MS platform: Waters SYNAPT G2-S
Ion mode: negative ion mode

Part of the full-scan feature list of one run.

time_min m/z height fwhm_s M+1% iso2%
7.03 818.509 7.9e2 9 60 -
7.03 544.285 6.3e2 43 - -
7.08 723.453 2.9e3 18 41 -
7.08 201.045 8.8e2 29 - -
7.13 810.471 1.6e4 15 48 13
7.13 688.449 8.6e3 9 35 -
7.13 838.496 9.0e2 12 - -
7.13 873.485 7.7e2 12 - -
7.18 155.884 3.2e3 23 - -
7.18 178.888 1.6e3 23 - -
7.18 814.482 1.4e3 23 47 -
7.18 836.482 1.3e3 20 - -
7.18 247.812 7.4e2 17 - -
7.23 738.458 6.5e5 14 39 7
7.23 828.515 8.9e4 17 44 10
7.23 768.501 3.9e4 14 37 8
7.23 806.438 1.8e4 14 41 11
7.23 874.417 5.0e3 14 49 -
7.23 823.422 2.5e3 14 43 -
7.23 822.411 2.3e3 14 - -
7.23 303.230 2.3e3 14 - -
7.23 868.400 2.1e3 14 - -
7.23 180.886 8.2e2 23 - -
7.36 837.417 4.0e3 26 68 26
7.36 158.985 3.7e3 29 - -
7.36 115.932 3.4e3 26 - -
7.36 786.473 1.9e3 20 46 -
7.41 764.470 3.0e5 12 40 8
7.41 832.450 8.9e3 12 50 -
7.41 852.513 4.5e3 18 53 -
7.41 1063.559 2.9e3 29 74 30
7.41 900.428 2.0e3 12 53 15
7.41 848.421 1.5e3 12 63 -
7.41 894.413 1.2e3 12 - -
7.41 639.409 6.8e2 104 - -
7.46 955.477 2.3e3 9 - -
7.46 773.479 1.3e3 15 55 -
7.51 714.460 2.8e5 12 36 7
7.51 887.497 1.2e5 12 46 10
7.51 782.440 8.6e3 12 44 12
7.51 850.420 3.1e3 12 42 -
7.51 862.496 2.9e3 18 - -
7.51 279.233 1.8e3 15 - -
7.51 799.425 1.6e3 9 44 -
7.51 798.412 1.0e3 21 - -
7.56 828.516 4.2e5 12 42 9
7.56 768.501 1.8e5 12 36 7
7.56 746.461 8.9e3 12 43 -
7.56 790.490 7.5e3 15 50 25
7.56 896.494 4.9e3 12 53 -
7.56 818.487 2.5e3 12 54 38
7.56 305.246 2.2e3 15 - -
7.56 730.491 2.2e3 12 - -
7.56 845.503 9.2e2 9 32 -
7.56 912.471 8.0e2 12 - -
7.61 1017.574 8.7e2 78 - -
7.71 740.473 1.9e5 14 36 8
7.71 808.451 6.2e3 14 49 -
7.71 776.469 5.1e3 14 47 -
7.71 899.497 2.5e3 11 56 -
7.71 876.434 1.3e3 14 - -
7.71 840.515 1.1e3 11 - -
7.71 870.415 7.7e2 14 - -
7.79 854.527 3.7e4 17 50 12
7.79 794.513 1.1e4 14 47 14
7.79 772.475 1.8e3 14 59 -
7.79 922.507 9.5e2 14 - -
7.89 355.151 2.3e3 61 - -
7.89 611.276 6.6e2 61 48 -
7.94 764.470 2.8e4 12 40 -
7.94 383.179 3.0e3 58 - -
7.94 812.485 2.1e3 18 51 -
7.94 832.449 1.2e3 12 - -
7.99 178.888 1.5e3 58 - -
8.04 816.516 4.6e3 12 47 -
8.04 838.498 2.9e3 12 - -
8.04 838.533 8.9e2 12 - -
8.04 756.502 8.6e2 12 70 -
8.09 740.473 1.6e5 12 37 8
8.09 808.451 5.5e3 12 46 -
8.09 736.429 1.1e3 61 - -
8.09 824.428 7.4e2 37 - -
8.14 887.498 2.8e4 14 49 14
8.14 722.465 1.1e4 14 - -
8.14 913.509 3.2e3 17 61 -
8.19 828.514 2.8e4 14 47 12
8.19 854.527 1.1e4 14 47 14
8.19 794.513 2.7e3 14 48 16
8.27 878.523 6.2e4 14 47 13
8.27 818.510 1.7e4 14 50 13
8.27 748.475 4.6e3 14 43 -
8.27 752.471 4.6e3 11 44 10
8.32 766.484 9.4e4 14 40 11
8.32 834.464 3.4e3 14 50 -
8.32 701.466 1.9e3 14 42 -
8.32 902.443 6.3e2 14 - -
8.32 842.527 6.2e2 17 55 91
8.37 778.504 3.3e4 12 42 11
8.37 1175.670 1.6e4 12 72 29
8.37 718.490 8.6e3 12 37 -
8.37 904.536 2.4e3 9 - -
8.37 814.499 1.3e3 15 - -
8.42 356.154 7.6e2 58 - -
8.52 1173.656 4.1e3 12 75 -
8.52 698.466 3.1e3 12 44 -
8.52 863.497 1.4e3 12 - -
8.63 804.517 1.3e6 14 36 7
8.63 744.502 4.3e5 14 43 8
8.63 872.495 9.1e3 14 50 13
8.63 281.248 6.2e3 14 14 -
8.63 794.490 4.8e3 14 47 40
8.63 480.289 3.2e3 14 - -
8.63 745.450 2.5e3 17 45 -
8.63 714.428 2.2e3 38 - -
8.63 940.569 2.2e3 32 87 37
8.63 715.424 2.2e3 35 38 -
8.63 728.472 2.0e3 14 47 -
8.63 888.467 1.7e3 14 48 -
8.63 89.036 1.6e3 26 - -
8.63 821.505 1.5e3 14 63 -
8.63 724.458 1.1e3 23 32 -
8.63 940.474 9.5e2 17 50 -
8.63 848.535 9.5e2 14 - -
8.63 856.472 9.3e2 14 - -
8.63 201.044 7.2e2 26 - -
8.63 488.291 6.8e2 17 - -
8.63 918.478 6.2e2 14 - -
8.68 582.477 4.4e3 14 38 -
8.68 949.595 2.0e3 38 - -
8.68 788.915 6.8e2 81 - -
8.81 740.470 4.2e3 14 48 -
8.81 913.507 3.6e3 14 55 -
8.86 790.480 4.2e5 12 40 8
8.86 854.526 2.8e4 12 49 14
8.86 858.460 1.3e4 12 44 11
8.86 794.510 1.1e4 9 37 -
8.86 926.437 2.9e3 12 67 -
8.86 875.441 1.5e3 12 - -
8.86 920.423 1.4e3 12 53 -
8.86 874.432 1.1e3 12 - -
8.86 848.432 1.1e3 12 69 -
8.86 327.228 7.8e2 12 - -
8.86 994.419 7.7e2 12 - -
8.86 344.129 7.6e2 104 - -
8.91 830.529 6.9e4 18 45 11
8.91 770.514 2.4e4 18 43 9
8.96 816.494 1.2e4 12 46 14
8.96 880.538 5.1e3 15 59 -
8.96 820.518 1.6e3 9 55 -
9.06 788.486 9.8e2 29 56 -
9.06 294.948 6.3e2 137 - -
9.11 766.483 4.7e3 17 46 -
9.11 341.198 8.1e2 26 - -
9.16 724.475 1.7e3 20 51 -
9.16 740.440 1.2e3 340 - -
9.24 830.529 1.3e5 14 44 10
9.24 770.515 4.4e4 14 39 8
9.24 898.508 2.5e3 14 54 17
9.24 820.503 1.5e3 14 - -
9.29 716.474 4.8e4 14 39 8
9.29 856.541 5.8e3 20 52 15
9.29 784.455 2.1e3 14 42 -
9.29 796.527 1.4e3 20 51 -
9.29 941.567 1.0e3 75 - -
9.29 754.487 9.3e2 9 - -
9.44 889.512 6.2e2 12 - -
9.49 834.464 1.1e4 15 49 13
9.49 824.436 1.4e3 15 - -
9.49 850.436 1.3e3 15 - -
9.49 970.422 1.0e3 12 - -
9.54 766.484 3.9e5 15 38 8
9.54 1063.556 3.4e3 15 68 20
9.54 902.443 2.2e3 15 58 -
9.54 896.427 1.5e3 12 - -
9.54 851.444 1.3e3 12 40 -
9.54 581.493 1.1e3 70 45 -
9.54 962.569 9.0e2 15 60 -
9.54 839.420 8.6e2 90 40 -
9.64 792.496 2.7e4 11 47 12
9.64 860.475 1.4e3 14 - -
9.77 915.523 9.1e2 9 59 -
9.82 764.526 1.0e3 12 - -
9.87 805.352 6.3e2 41 - -
9.92 742.486 1.4e5 12 40 8
9.92 856.541 4.0e4 12 50 13
9.92 796.526 1.4e4 12 38 9
9.92 810.465 5.5e3 15 46 17
9.92 818.529 2.5e3 15 50 -
9.92 750.491 1.5e3 15 43 -
9.92 878.445 1.0e3 12 - -
9.92 924.520 1.0e3 12 47 -
9.92 758.515 8.3e2 12 - -
9.92 826.439 7.5e2 20 65 -
9.92 805.348 6.6e2 321 - -
9.97 774.487 4.3e3 12 55 15
10.02 768.498 5.1e3 15 51 12
10.02 882.553 2.4e3 12 50 -
10.02 790.538 1.2e3 17 46 -
10.02 341.198 1.0e3 35 - -
10.12 804.496 1.2e3 14 54 -
10.30 247.811 7.1e2 195 - -
10.45 780.497 1.1e3 18 44 -
10.56 700.482 1.2e3 14 - -
10.61 792.495 1.3e3 14 58 -
10.61 844.540 8.0e2 14 - -
10.68 768.497 6.2e4 14 36 10
10.68 836.477 2.7e3 17 46 -
10.74 178.888 1.8e3 276 - -
10.74 751.491 1.7e3 14 - -
10.74 736.428 1.2e3 289 - -
10.79 856.538 2.7e3 15 52 -
10.79 794.508 2.3e3 17 50 26
10.79 882.548 1.1e3 15 55 -
10.84 769.562 1.4e3 15 48 -
10.89 829.577 4.6e3 15 55 14
10.89 803.566 3.0e3 15 48 17
10.89 743.552 9.5e2 15 - -
10.89 776.499 8.6e2 12 45 -
10.94 780.495 1.7e3 15 43 -
10.99 806.528 2.4e3 12 44 -
10.99 640.584 7.9e2 75 - -
11.27 726.492 1.1e3 23 49 -
11.27 795.579 9.8e2 12 - -
11.32 855.594 3.1e3 15 48 17
11.37 832.544 4.2e4 15 47 12
11.37 772.529 1.1e4 12 44 11
11.37 900.521 1.1e3 15 65 -
11.37 572.400 7.4e2 87 - -
11.42 858.554 2.2e3 21 - -
11.47 798.540 7.9e2 15 63 -
11.52 794.511 2.5e3 17 45 -
11.57 768.499 2.6e3 17 48 -
11.65 818.508 1.8e3 14 62 -
11.65 180.885 8.8e2 276 - -
11.65 118.935 7.8e2 331 - -
11.75 858.557 2.8e3 35 56 17
12.05 800.568 6.5e2 14 - -
12.18 744.502 4.8e3 20 43 13
12.28 770.515 9.7e2 18 66 -
12.38 843.597 1.1e3 15 46 -
12.49 794.513 2.1e3 17 50 -
13.02 770.517 8.2e2 17 - -
13.10 802.515 1.4e3 17 72 -
13.40 341.193 1.4e3 616 - -
13.45 407.173 1.5e3 209 - -
13.50 473.262 1.2e3 194 36 -
13.50 381.235 8.4e2 50 - -
13.58 857.606 1.3e5 11 - -
13.58 501.289 1.4e4 43 27 5
13.58 939.563 2.5e3 67 - -
13.58 714.426 1.9e3 104 - -
13.58 1063.555 1.9e3 46 - -
13.58 941.562 1.8e3 29 56 -
13.58 221.088 1.7e3 41 - -
13.58 515.303 1.7e3 35 36 -
13.58 715.422 1.7e3 90 41 -
13.58 299.256 1.6e3 38 - -
13.58 321.206 1.5e3 381 - -
13.58 264.161 1.3e3 370 - -
13.58 505.310 1.0e3 58 - -
13.58 788.914 9.6e2 102 - -
13.58 307.191 9.0e2 381 - -
13.58 544.283 7.0e2 84 - -
13.58 367.221 7.0e2 90 - -
13.58 741.441 6.7e2 23 - -
13.63 831.594 3.9e4 14 - -
13.63 235.104 3.2e3 29 - -
13.63 791.429 1.9e3 20 46 -
13.63 821.565 1.8e3 14 64 -
13.63 658.356 1.8e3 40 63 30
13.63 297.241 1.4e3 359 - -
13.63 696.501 1.2e3 81 - -
13.63 337.199 1.2e3 384 - -
13.63 839.417 1.1e3 93 - -
13.63 613.357 9.6e2 40 - -
13.63 477.304 7.4e2 32 - -
13.63 421.211 7.2e2 47 - -
13.63 505.329 7.0e2 32 - -
13.63 270.209 6.8e2 251 - -
13.63 207.074 6.5e2 93 - -
13.63 637.375 6.4e2 49 - -
13.63 487.281 6.2e2 350 - -
13.63 817.446 6.2e2 46 - -
13.68 255.234 3.3e3 29 12 -
13.68 379.258 1.9e3 302 34 -
13.68 253.219 1.1e3 70 - -
13.68 627.414 1.1e3 32 - -
13.68 533.356 9.6e2 29 - -
13.68 377.262 8.3e2 124 - -
13.68 726.335 7.3e2 40 - -
13.73 844.583 6.5e3 12 61 -
13.73 283.263 5.9e3 35 19 -
13.73 355.150 2.8e3 305 39 -
13.73 281.248 2.8e3 55 22 -
13.73 709.512 2.1e3 75 52 19
13.73 683.376 1.7e3 66 - -
13.73 641.335 1.2e3 43 53 -
13.73 381.163 1.1e3 203 - -
13.73 612.355 1.0e3 46 - -
13.73 726.428 8.6e2 69 - -
13.73 411.369 8.5e2 61 - -
13.73 369.291 8.4e2 72 - -
13.73 479.351 8.4e2 43 - -
13.73 616.314 7.6e2 26 53 -
13.73 397.318 7.3e2 40 - -
13.73 381.221 7.2e2 370 - -
13.73 439.361 6.6e2 66 - -
13.73 614.356 6.6e2 46 56 -
13.73 267.145 6.6e2 119 - -
13.73 367.275 6.2e2 72 - -
13.78 491.334 2.7e3 49 39 -
13.78 695.498 2.5e3 84 - -
13.78 723.525 2.5e3 70 46 -
13.78 730.386 1.7e3 61 55 33
13.78 684.381 1.5e3 58 45 57
13.78 773.430 1.5e3 69 55 -
13.78 453.375 8.3e2 72 - -
13.83 383.178 4.6e3 81 34 9
13.83 664.543 4.4e3 9 - -
13.83 425.347 8.7e2 55 - -
13.83 716.544 8.0e2 20 - -
13.88 726.573 1.7e3 15 45 -
13.88 840.501 9.8e2 136 - -
13.88 773.533 8.4e2 17 - -
13.88 668.473 7.2e2 69 - -
13.88 640.409 7.0e2 87 - -
13.93 737.540 2.6e3 61 51 -
13.93 383.341 1.0e3 52 - -
13.98 381.363 7.8e2 75 - -
14.06 772.428 2.0e3 69 - -
14.11 637.547 7.6e3 17 44 12
14.11 627.519 1.4e3 23 65 55
14.11 653.456 8.2e2 61 49 -
14.11 737.504 6.5e2 78 - -
14.16 678.557 2.0e3 9 - -
14.16 639.406 1.8e3 55 - -
14.16 640.584 1.7e3 66 53 -
14.16 684.566 9.4e2 12 - -
14.16 599.491 7.6e2 81 - -
14.21 682.553 2.7e3 12 - -
14.21 740.587 1.5e3 15 46 -
14.21 672.525 1.3e3 20 - -
14.21 730.560 8.0e2 32 61 -
14.26 667.470 1.5e3 66 - -
14.26 714.573 1.2e3 61 56 -
14.26 789.552 7.8e2 90 54 -
14.31 859.622 1.9e4 12 54 -
14.31 799.609 1.0e4 12 - -
14.31 691.489 2.1e3 95 - -
14.31 581.491 1.9e3 66 50 -
14.31 681.484 1.9e3 72 47 -
14.31 266.152 1.5e3 373 28 -
14.31 1001.651 1.3e3 20 - -
14.31 481.403 1.0e3 69 42 -
14.31 367.348 9.3e2 69 - -
14.36 572.399 2.4e3 67 41 -
14.36 752.557 6.2e2 58 - -
14.42 654.557 7.2e2 55 - -
14.42 239.132 6.9e2 369 - -
14.47 692.571 6.8e4 11 - -
14.47 666.559 2.3e4 14 - -
14.47 754.602 3.1e3 46 60 -
14.47 610.523 1.8e3 78 - -
14.47 744.575 1.5e3 49 57 46
14.47 698.580 1.2e3 55 58 -
14.47 760.566 1.2e3 116 - -
14.47 761.562 1.1e3 122 - -
14.47 686.542 8.1e2 26 - -
14.54 728.586 2.9e3 58 58 -
14.54 765.564 1.6e3 46 61 -
14.54 718.562 1.5e3 43 41 37
14.54 796.566 1.0e3 14 - -
14.54 693.487 1.0e3 101 - -
14.54 705.498 8.6e2 61 65 -
14.54 696.567 8.4e2 46 69 -
14.59 692.492 1.2e3 95 - -
14.65 609.521 4.0e3 78 - -
14.65 694.588 3.0e3 9 - -
14.65 180.997 7.3e2 212 - -
14.65 395.377 6.8e2 87 - -
14.65 841.503 6.5e2 136 - -
14.70 668.575 2.1e3 18 - -
14.70 751.553 1.0e3 61 - -
14.70 477.446 9.2e2 18 - -
14.75 680.574 9.2e3 12 43 -
14.75 712.595 2.9e3 38 47 -
14.75 670.547 2.7e3 12 - -
14.75 768.614 1.6e3 18 - -
14.75 702.566 1.1e3 29 36 27
14.75 758.589 6.3e2 35 - -
14.75 1029.681 6.3e2 18 - -
14.80 731.473 1.3e4 29 51 14
14.80 710.581 2.8e3 23 45 -
14.80 742.602 2.0e3 38 54 27
14.80 700.555 1.3e3 23 50 -
14.80 732.574 9.7e2 23 - -
14.80 664.580 8.8e2 9 - -
14.80 759.593 7.0e2 34 - -
14.95 682.587 1.9e3 32 38 -
14.95 242.946 1.3e3 251 - -
